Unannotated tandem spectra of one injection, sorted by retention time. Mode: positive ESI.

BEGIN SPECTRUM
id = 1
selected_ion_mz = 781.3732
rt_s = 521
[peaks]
peak(243.123, 100)
peak(331.173, 91)
peak(199.094, 75)
END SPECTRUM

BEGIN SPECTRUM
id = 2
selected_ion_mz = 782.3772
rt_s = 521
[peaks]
peak(199.094, 100)
END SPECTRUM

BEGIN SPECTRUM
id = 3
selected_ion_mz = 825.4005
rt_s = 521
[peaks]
peak(806.591, 100)
peak(807.589, 66)
peak(808.620, 53)
peak(156.073, 46)
peak(245.139, 42)
peak(274.125, 42)
peak(490.253, 39)
peak(199.096, 38)
peak(543.290, 38)
peak(806.635, 35)
peak(807.628, 35)
peak(172.119, 32)
peak(303.146, 31)
peak(234.228, 29)
peak(230.118, 26)
peak(616.382, 26)
peak(184.074, 23)
peak(391.203, 22)
peak(287.138, 22)
peak(521.225, 21)
peak(559.513, 21)
peak(489.242, 21)
peak(589.983, 21)
peak(545.308, 20)
END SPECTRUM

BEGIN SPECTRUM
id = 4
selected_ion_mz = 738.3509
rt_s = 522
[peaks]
peak(199.094, 100)
peak(287.142, 69)
peak(170.091, 67)
peak(156.075, 55)
peak(155.066, 51)
END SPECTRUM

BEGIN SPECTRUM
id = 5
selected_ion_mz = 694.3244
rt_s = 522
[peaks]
peak(311.294, 100)
peak(243.121, 73)
peak(155.067, 61)
peak(171.063, 47)
peak(200.103, 41)
END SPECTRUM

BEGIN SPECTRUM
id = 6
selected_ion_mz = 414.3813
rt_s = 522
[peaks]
peak(396.419, 100)
peak(397.425, 21)
peak(378.411, 7)
peak(366.410, 5)
peak(352.395, 4)
peak(398.431, 2)
peak(379.410, 2)
peak(367.414, 1)
END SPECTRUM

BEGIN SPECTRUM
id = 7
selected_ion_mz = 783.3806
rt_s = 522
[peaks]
peak(184.073, 100)
peak(170.098, 56)
peak(600.419, 52)
peak(765.563, 48)
peak(253.169, 42)
peak(614.419, 41)
peak(710.566, 41)
peak(350.317, 40)
peak(423.323, 35)
peak(586.522, 35)
peak(640.107, 30)
peak(373.138, 27)
peak(175.100, 27)
peak(270.149, 26)
peak(601.453, 26)
peak(388.147, 24)
peak(666.288, 23)
peak(601.413, 22)
peak(744.686, 22)
peak(290.264, 21)
peak(347.161, 21)
peak(404.096, 21)
peak(628.431, 21)
peak(320.135, 21)
peak(480.972, 21)
peak(532.305, 21)
peak(533.289, 21)
peak(658.624, 21)
peak(543.298, 20)
peak(559.408, 20)
peak(599.480, 20)
peak(739.005, 20)
peak(601.428, 20)
peak(275.152, 19)
peak(500.363, 19)
peak(275.120, 19)
END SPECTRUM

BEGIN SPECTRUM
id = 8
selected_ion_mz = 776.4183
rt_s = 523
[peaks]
peak(757.577, 100)
peak(757.600, 95)
peak(329.196, 43)
peak(575.417, 38)
peak(623.251, 36)
peak(742.866, 36)
peak(758.578, 35)
peak(177.117, 35)
peak(269.151, 35)
peak(644.410, 34)
peak(633.635, 33)
peak(757.642, 30)
peak(707.494, 29)
peak(223.096, 28)
peak(537.182, 28)
peak(520.366, 27)
peak(519.365, 26)
peak(323.259, 25)
peak(373.214, 24)
peak(381.151, 24)
peak(703.565, 23)
peak(757.438, 23)
peak(201.760, 23)
peak(716.626, 23)
peak(729.604, 23)
peak(374.100, 22)
peak(169.053, 21)
peak(471.733, 21)
peak(185.083, 21)
peak(461.069, 21)
peak(776.422, 21)
peak(333.148, 20)
peak(408.303, 20)
peak(466.389, 20)
peak(512.842, 20)
peak(181.040, 19)
END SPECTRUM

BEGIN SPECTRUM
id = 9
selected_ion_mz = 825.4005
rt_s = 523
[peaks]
peak(489.249, 100)
peak(806.591, 40)
peak(490.257, 33)
peak(807.611, 32)
peak(523.278, 23)
peak(524.265, 22)
peak(806.564, 18)
peak(665.761, 17)
peak(523.256, 17)
peak(357.138, 16)
peak(184.064, 16)
peak(543.299, 15)
peak(489.290, 15)
peak(788.960, 15)
peak(277.191, 14)
peak(541.181, 14)
peak(651.616, 13)
peak(491.240, 13)
peak(825.404, 13)
peak(517.280, 12)
peak(621.706, 12)
peak(184.073, 12)
peak(359.221, 12)
peak(302.202, 12)
peak(414.311, 12)
peak(450.293, 11)
peak(781.819, 11)
peak(221.195, 10)
peak(487.351, 10)
peak(520.381, 10)
peak(616.944, 10)
peak(688.231, 10)
peak(474.765, 10)
peak(313.167, 10)
peak(623.799, 10)
peak(702.848, 10)
END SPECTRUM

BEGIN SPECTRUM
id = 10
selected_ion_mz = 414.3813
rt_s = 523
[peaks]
peak(396.420, 100)
peak(397.425, 22)
peak(378.410, 8)
peak(366.411, 7)
peak(398.425, 3)
peak(367.418, 2)
peak(373.162, 2)
peak(297.274, 2)
peak(352.405, 2)
peak(298.281, 1)
peak(356.293, 1)
peak(297.291, 1)
END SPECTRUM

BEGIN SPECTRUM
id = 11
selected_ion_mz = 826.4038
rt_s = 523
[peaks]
peak(489.249, 100)
peak(523.259, 61)
peak(523.238, 47)
peak(207.124, 42)
peak(543.312, 42)
peak(807.610, 36)
peak(252.145, 35)
peak(490.243, 35)
peak(808.610, 33)
peak(389.214, 31)
peak(311.031, 29)
peak(585.517, 26)
peak(206.998, 23)
peak(543.279, 22)
peak(306.803, 21)
peak(743.469, 21)
peak(480.963, 20)
peak(489.276, 20)
peak(578.298, 19)
peak(572.432, 19)
peak(614.269, 18)
peak(709.496, 18)
peak(171.120, 17)
peak(636.316, 17)
peak(489.224, 17)
peak(457.223, 17)
peak(570.023, 17)
peak(637.332, 17)
peak(490.281, 16)
peak(768.562, 16)
peak(166.093, 15)
peak(311.113, 15)
peak(328.289, 15)
peak(497.390, 15)
peak(583.943, 15)
peak(607.141, 15)
END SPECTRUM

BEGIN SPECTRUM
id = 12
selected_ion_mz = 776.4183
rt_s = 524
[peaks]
peak(757.590, 100)
peak(758.568, 48)
peak(757.557, 45)
peak(492.333, 44)
peak(758.622, 44)
peak(758.539, 30)
peak(575.206, 27)
peak(655.027, 25)
peak(309.289, 24)
peak(553.341, 23)
peak(491.334, 20)
peak(349.017, 19)
peak(323.140, 19)
peak(554.474, 19)
peak(184.071, 19)
peak(448.194, 19)
peak(454.277, 18)
peak(608.578, 17)
peak(217.097, 17)
peak(185.103, 16)
peak(308.297, 16)
peak(717.351, 15)
peak(348.148, 15)
peak(355.206, 15)
peak(515.112, 15)
peak(524.193, 15)
peak(543.463, 15)
peak(150.091, 14)
peak(248.125, 14)
peak(520.324, 13)
peak(371.252, 13)
peak(646.329, 13)
peak(457.245, 13)
END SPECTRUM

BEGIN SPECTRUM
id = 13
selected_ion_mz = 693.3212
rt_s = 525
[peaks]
peak(311.288, 100)
peak(311.306, 56)
peak(309.280, 18)
peak(185.082, 17)
peak(283.267, 13)
peak(243.121, 13)
peak(310.272, 13)
peak(357.154, 12)
peak(543.301, 11)
peak(450.249, 10)
peak(184.072, 10)
peak(657.397, 10)
peak(155.061, 9)
peak(356.355, 9)
peak(208.985, 9)
peak(200.873, 9)
peak(260.150, 9)
peak(357.136, 9)
peak(310.301, 9)
peak(523.501, 9)
peak(327.163, 8)
peak(657.417, 8)
peak(186.947, 8)
peak(570.262, 8)
peak(678.426, 8)
peak(543.320, 8)
peak(362.261, 8)
peak(678.630, 8)
peak(360.031, 7)
END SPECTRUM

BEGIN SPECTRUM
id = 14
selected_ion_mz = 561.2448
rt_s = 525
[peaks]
peak(428.213, 100)
peak(456.235, 98)
peak(457.231, 67)
peak(367.166, 29)
peak(458.241, 27)
peak(457.255, 25)
peak(429.210, 25)
END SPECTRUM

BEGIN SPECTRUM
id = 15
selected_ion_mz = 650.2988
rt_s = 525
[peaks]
peak(156.078, 100)
peak(186.090, 77)
peak(282.294, 69)
peak(374.313, 55)
peak(408.360, 51)
peak(424.305, 47)
peak(301.773, 46)
peak(631.579, 45)
peak(396.420, 44)
peak(546.135, 44)
peak(282.281, 42)
peak(309.276, 42)
peak(569.297, 40)
peak(476.296, 37)
peak(265.273, 34)
peak(339.150, 34)
peak(379.342, 34)
peak(532.159, 33)
peak(391.363, 31)
peak(536.768, 31)
peak(310.311, 30)
peak(376.121, 30)
peak(463.283, 30)
peak(484.219, 30)
peak(570.318, 30)
peak(443.287, 28)
END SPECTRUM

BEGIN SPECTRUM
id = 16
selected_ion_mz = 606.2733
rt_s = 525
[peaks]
peak(501.257, 100)
peak(501.280, 79)
peak(500.252, 75)
peak(282.284, 72)
peak(500.273, 70)
peak(501.295, 63)
peak(310.312, 59)
peak(502.275, 53)
peak(409.195, 52)
peak(155.070, 46)
peak(367.185, 42)
peak(282.192, 40)
peak(283.292, 40)
peak(395.205, 36)
peak(428.207, 36)
peak(199.095, 35)
peak(459.485, 35)
peak(367.166, 34)
END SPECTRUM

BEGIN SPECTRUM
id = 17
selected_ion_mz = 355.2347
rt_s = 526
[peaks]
peak(355.281, 100)
END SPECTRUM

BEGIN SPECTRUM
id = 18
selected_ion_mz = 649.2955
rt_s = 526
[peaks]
peak(264.276, 100)
peak(252.269, 67)
peak(415.219, 66)
peak(252.255, 63)
peak(282.273, 63)
peak(632.629, 63)
peak(264.261, 58)
peak(396.421, 56)
peak(268.270, 56)
peak(236.239, 51)
peak(250.252, 51)
peak(312.327, 47)
peak(630.633, 47)
peak(634.657, 47)
peak(292.914, 46)
peak(368.342, 46)
peak(588.410, 42)
peak(504.288, 40)
peak(292.298, 39)
peak(324.331, 35)
peak(390.242, 34)
peak(268.835, 33)
peak(271.152, 33)
peak(368.208, 33)
peak(397.692, 32)
peak(613.498, 32)
peak(186.052, 32)
peak(546.222, 32)
END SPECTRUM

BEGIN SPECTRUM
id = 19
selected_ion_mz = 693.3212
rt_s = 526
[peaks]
peak(311.298, 100)
peak(637.420, 26)
peak(310.311, 11)
peak(309.271, 11)
peak(310.281, 10)
peak(549.372, 10)
peak(296.304, 10)
peak(376.986, 10)
peak(211.146, 9)
peak(383.147, 9)
peak(405.293, 9)
peak(430.240, 9)
peak(241.009, 8)
peak(371.158, 8)
peak(677.698, 8)
peak(245.225, 7)
peak(308.290, 7)
peak(613.224, 7)
peak(279.099, 7)
peak(421.250, 7)
peak(234.204, 7)
peak(638.768, 7)
peak(653.424, 7)
peak(213.109, 6)
peak(288.078, 6)
peak(381.253, 6)
peak(549.828, 6)
END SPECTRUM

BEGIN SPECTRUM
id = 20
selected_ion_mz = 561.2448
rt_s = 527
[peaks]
peak(441.802, 100)
peak(367.176, 88)
peak(281.305, 88)
peak(281.286, 82)
peak(309.061, 68)
peak(469.361, 50)
peak(298.352, 47)
peak(522.355, 43)
peak(365.180, 41)
peak(402.960, 38)
peak(411.332, 35)
peak(169.101, 35)
peak(456.225, 34)
peak(220.171, 33)
peak(456.242, 33)
peak(177.091, 32)
peak(333.152, 32)
peak(268.081, 31)
peak(457.252, 30)
END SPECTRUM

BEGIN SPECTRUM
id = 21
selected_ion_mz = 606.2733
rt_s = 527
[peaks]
peak(310.317, 100)
peak(282.276, 77)
peak(327.339, 54)
peak(282.291, 43)
peak(463.320, 37)
peak(353.201, 35)
peak(386.348, 32)
peak(529.211, 32)
peak(572.502, 32)
peak(587.234, 31)
peak(590.610, 31)
peak(244.207, 29)
peak(165.028, 28)
peak(428.668, 28)
peak(505.315, 27)
peak(299.311, 26)
peak(564.384, 24)
peak(500.295, 24)
peak(519.337, 24)
peak(349.275, 22)
END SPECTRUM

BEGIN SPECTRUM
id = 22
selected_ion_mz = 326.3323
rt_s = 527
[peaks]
peak(243.885, 100)
peak(245.881, 34)
peak(215.891, 11)
peak(244.886, 10)
peak(285.106, 5)
END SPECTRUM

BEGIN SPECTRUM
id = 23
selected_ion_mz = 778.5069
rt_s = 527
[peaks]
peak(520.366, 100)
peak(494.351, 62)
peak(476.340, 44)
peak(521.371, 29)
peak(502.358, 27)
END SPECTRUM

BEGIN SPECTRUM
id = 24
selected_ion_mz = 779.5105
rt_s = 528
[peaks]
peak(520.365, 100)
peak(494.350, 46)
peak(476.340, 40)
peak(502.354, 29)
peak(521.365, 24)
peak(495.352, 17)
END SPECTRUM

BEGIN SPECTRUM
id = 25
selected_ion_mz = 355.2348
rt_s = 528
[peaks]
peak(355.282, 100)
END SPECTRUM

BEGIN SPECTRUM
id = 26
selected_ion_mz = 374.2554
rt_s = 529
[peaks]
peak(255.236, 100)
peak(195.123, 65)
peak(255.223, 47)
peak(336.256, 31)
peak(337.203, 21)
peak(337.098, 20)
peak(268.996, 18)
peak(335.162, 17)
peak(256.241, 16)
peak(356.352, 16)
peak(231.027, 16)
peak(329.206, 16)
peak(288.258, 14)
peak(332.122, 14)
peak(336.245, 14)
peak(293.123, 14)
peak(357.073, 14)
END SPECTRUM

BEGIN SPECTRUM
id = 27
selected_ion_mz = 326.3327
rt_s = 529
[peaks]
peak(243.884, 100)
peak(245.880, 47)
peak(244.884, 19)
peak(215.888, 9)
peak(285.100, 7)
peak(246.882, 6)
peak(217.887, 5)
peak(247.875, 5)
END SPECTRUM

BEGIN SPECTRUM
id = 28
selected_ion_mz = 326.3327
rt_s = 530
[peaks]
peak(243.884, 100)
peak(245.879, 45)
peak(244.885, 14)
peak(215.890, 12)
peak(246.883, 6)
peak(285.098, 6)
END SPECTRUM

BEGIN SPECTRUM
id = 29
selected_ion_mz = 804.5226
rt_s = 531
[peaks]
peak(520.365, 100)
peak(502.355, 47)
peak(521.370, 28)
peak(503.358, 12)
END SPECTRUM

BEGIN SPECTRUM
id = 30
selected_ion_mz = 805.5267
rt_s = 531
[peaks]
peak(520.365, 100)
peak(502.355, 44)
peak(521.368, 28)
peak(503.360, 13)
END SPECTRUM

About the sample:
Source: Zostera marina
Preparation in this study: Extracts dissolved in MeOH:water 1:1 at 1 mg/mL, 1 uL injected on Acquity UPLC HSS T3 C18 column, water/acetonitrile formic acid gradient, Xevo G2-XS QTOF, DDA MS/MS.
This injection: material: leaf; method: UPLC-QTOF DDA MS/MS, 1 uL injection; extract: leaf surface, isopropanol dipping
Title: Zostera 171106 CDWpeak 150-1200mz
Accession: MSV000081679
